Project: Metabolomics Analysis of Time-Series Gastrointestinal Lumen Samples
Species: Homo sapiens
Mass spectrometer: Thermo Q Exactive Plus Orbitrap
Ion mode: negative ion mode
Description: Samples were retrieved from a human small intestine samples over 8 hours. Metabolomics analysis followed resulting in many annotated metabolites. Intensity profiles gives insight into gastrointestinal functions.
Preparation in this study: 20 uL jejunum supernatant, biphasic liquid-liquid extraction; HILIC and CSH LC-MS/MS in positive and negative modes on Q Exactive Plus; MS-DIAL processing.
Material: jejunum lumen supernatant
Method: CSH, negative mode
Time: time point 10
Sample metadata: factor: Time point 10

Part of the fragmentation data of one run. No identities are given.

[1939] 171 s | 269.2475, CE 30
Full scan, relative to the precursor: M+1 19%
- STRONG [> 25 %]: 269.248
- WEAK [≤ 25 %]: 197.848

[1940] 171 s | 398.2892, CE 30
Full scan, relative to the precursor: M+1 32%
- STRONG [> 25 %]: 120.151, 195.956, 220.854, 224.206, 290.022, 304.206

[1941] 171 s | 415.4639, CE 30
- STRONG [> 25 %]: 80.899, 109.967, 151.012, 229.075, 304.207, 363.773

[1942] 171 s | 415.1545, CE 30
- STRONG [> 25 %]: 198.045, 203.130

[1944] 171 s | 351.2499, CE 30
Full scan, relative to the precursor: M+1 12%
- STRONG [> 25 %]: 269.247
- WEAK [≤ 25 %]: 351.250

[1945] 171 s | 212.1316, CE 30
- STRONG [> 25 %]: 92.049, 141.000, 146.096, 148.112
- WEAK [≤ 25 %]: 134.027, 136.042, 156.011

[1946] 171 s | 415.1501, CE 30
- STRONG [> 25 %]: 79.152, 111.635, 192.647, 201.282

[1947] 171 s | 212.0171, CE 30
- STRONG [> 25 %]: 92.049, 141.000, 146.096, 148.112
- WEAK [≤ 25 %]: 134.026, 136.042, 156.011

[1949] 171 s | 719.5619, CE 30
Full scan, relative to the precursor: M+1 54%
- STRONG [> 25 %]: 281.247
- WEAK [≤ 25 %]: 719.563

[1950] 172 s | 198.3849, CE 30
- STRONG [> 25 %]: 77.123, 118.408, 134.096, 182.516

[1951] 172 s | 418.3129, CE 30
- STRONG [> 25 %]: 162.005, 202.777, 202.923, 320.059

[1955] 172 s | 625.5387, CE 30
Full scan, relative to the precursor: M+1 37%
- STRONG [> 25 %]: 269.247

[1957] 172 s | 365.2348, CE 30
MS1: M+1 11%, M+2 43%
- STRONG [> 25 %]: 269.247
- WEAK [≤ 25 %]: 283.261

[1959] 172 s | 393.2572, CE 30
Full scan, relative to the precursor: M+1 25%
- STRONG [> 25 %]: 96.817, 99.081, 153.962, 169.611, 179.228, 213.411

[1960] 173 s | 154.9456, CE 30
- STRONG [> 25 %]: 154.946
- WEAK [≤ 25 %]: 72.991, 76.170, 84.071, 85.714, 93.853

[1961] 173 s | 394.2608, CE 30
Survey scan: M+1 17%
- STRONG [> 25 %]: 91.833, 97.884, 110.541, 119.566, 142.440, 199.023, 199.042

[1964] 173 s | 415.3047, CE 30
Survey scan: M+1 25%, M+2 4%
- STRONG [> 25 %]: 71.155, 82.940, 87.905, 106.563, 109.813, 110.263, 135.799, 199.491, 226.589, 294.452

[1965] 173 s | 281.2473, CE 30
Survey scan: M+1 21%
- STRONG [> 25 %]: 281.247
- WEAK [≤ 25 %]: 70.310

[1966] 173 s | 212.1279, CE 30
- STRONG [> 25 %]: 92.049, 141.000, 146.096, 148.112
- WEAK [≤ 25 %]: 134.026, 136.042, 156.011

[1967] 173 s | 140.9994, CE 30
- STRONG [> 25 %]: 82.169

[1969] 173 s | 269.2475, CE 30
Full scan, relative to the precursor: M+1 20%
- STRONG [> 25 %]: 269.247
- WEAK [≤ 25 %]: 269.159

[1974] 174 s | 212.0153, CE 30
- STRONG [> 25 %]: 92.049, 141.000, 146.096, 148.111
- WEAK [≤ 25 %]: 134.026, 136.042, 156.011

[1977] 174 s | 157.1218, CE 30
- STRONG [> 25 %]: 157.122
- WEAK [≤ 25 %]: 79.088, 93.046, 93.052, 96.975, 98.938, 113.096, 113.925, 129.046

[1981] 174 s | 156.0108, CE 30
- STRONG [> 25 %]: 92.049, 156.011
- WEAK [≤ 25 %]: 79.980

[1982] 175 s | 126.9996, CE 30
- STRONG [> 25 %]: 71.591, 76.645, 89.927, 117.532

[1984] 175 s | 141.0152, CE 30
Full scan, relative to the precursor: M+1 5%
- STRONG [> 25 %]: 71.091, 73.078, 98.954, 101.849

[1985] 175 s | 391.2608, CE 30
- STRONG [> 25 %]: 197.904, 331.265
- WEAK [≤ 25 %]: 156.923, 197.922, 299.312

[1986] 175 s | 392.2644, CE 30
- STRONG [> 25 %]: 71.711, 75.243, 154.304, 199.379, 216.591, 262.197, 332.270, 337.869

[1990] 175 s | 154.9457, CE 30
- STRONG [> 25 %]: 154.946
- WEAK [≤ 25 %]: 72.991

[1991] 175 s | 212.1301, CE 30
- STRONG [> 25 %]: 92.049, 136.042, 141.000, 146.096, 148.112
- WEAK [≤ 25 %]: 134.027, 156.011

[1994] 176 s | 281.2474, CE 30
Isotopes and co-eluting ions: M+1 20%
- STRONG [> 25 %]: 281.247
- WEAK [≤ 25 %]: 70.310

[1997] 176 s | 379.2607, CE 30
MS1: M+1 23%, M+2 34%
- STRONG [> 25 %]: 281.247
- WEAK [≤ 25 %]: 75.084, 85.171, 101.406, 101.456, 117.199, 283.263, 287.463

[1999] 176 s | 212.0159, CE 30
- STRONG [> 25 %]: 92.049, 141.000, 146.096, 148.111
- WEAK [≤ 25 %]: 134.027, 136.042, 156.011

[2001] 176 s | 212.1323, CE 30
- STRONG [> 25 %]: 92.049, 141.000, 146.096, 148.111
- WEAK [≤ 25 %]: 134.027, 136.042, 156.011

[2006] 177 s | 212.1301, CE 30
- STRONG [> 25 %]: 92.049, 141.000, 146.096, 148.112
- WEAK [≤ 25 %]: 134.026, 136.042, 156.011

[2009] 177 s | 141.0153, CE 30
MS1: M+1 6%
- STRONG [> 25 %]: 85.892, 112.875, 123.066, 124.093, 133.149

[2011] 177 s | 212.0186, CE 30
- STRONG [> 25 %]: 92.049, 136.042, 141.000, 146.096, 148.112
- WEAK [≤ 25 %]: 134.026, 156.011, 197.913

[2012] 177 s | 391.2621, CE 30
- STRONG [> 25 %]: 269.249, 331.269
- WEAK [≤ 25 %]: 154.083, 203.112, 258.155, 265.017, 295.262

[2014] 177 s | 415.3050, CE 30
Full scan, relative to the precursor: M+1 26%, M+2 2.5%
- STRONG [> 25 %]: 314.871
- WEAK [≤ 25 %]: 119.100, 290.973, 332.878, 358.230, 378.864

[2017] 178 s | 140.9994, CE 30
- STRONG [> 25 %]: 83.853, 86.933, 98.955, 125.178

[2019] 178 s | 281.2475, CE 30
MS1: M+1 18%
- STRONG [> 25 %]: 281.247
- WEAK [≤ 25 %]: 70.310

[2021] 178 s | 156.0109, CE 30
- STRONG [> 25 %]: 92.049, 156.011
- WEAK [≤ 25 %]: 79.980

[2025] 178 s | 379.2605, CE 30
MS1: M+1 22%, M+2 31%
- STRONG [> 25 %]: 281.248
- WEAK [≤ 25 %]: 93.922, 283.265, 314.873

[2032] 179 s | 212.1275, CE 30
- STRONG [> 25 %]: 92.049, 141.000, 146.096, 148.112
- WEAK [≤ 25 %]: 134.026, 136.042, 156.011

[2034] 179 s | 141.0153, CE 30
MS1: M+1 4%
- STRONG [> 25 %]: 74.018, 86.359, 98.954, 100.730, 118.424

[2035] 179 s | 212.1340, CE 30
- STRONG [> 25 %]: 92.049, 141.000, 146.096, 148.111
- WEAK [≤ 25 %]: 134.027, 136.042, 156.011, 212.133

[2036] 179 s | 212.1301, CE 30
- STRONG [> 25 %]: 92.049, 141.000, 146.096, 148.112
- WEAK [≤ 25 %]: 134.026, 136.042, 156.011

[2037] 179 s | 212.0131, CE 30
- STRONG [> 25 %]: 92.049, 136.042, 141.000, 146.096, 148.112
- WEAK [≤ 25 %]: 134.026, 156.011, 212.012

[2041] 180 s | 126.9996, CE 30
- STRONG [> 25 %]: 75.849, 111.974

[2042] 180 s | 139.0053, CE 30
- STRONG [> 25 %]: 96.958
- WEAK [≤ 25 %]: 95.375, 119.153, 139.005

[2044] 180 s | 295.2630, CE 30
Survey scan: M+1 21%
- STRONG [> 25 %]: 295.263
- WEAK [≤ 25 %]: 73.814
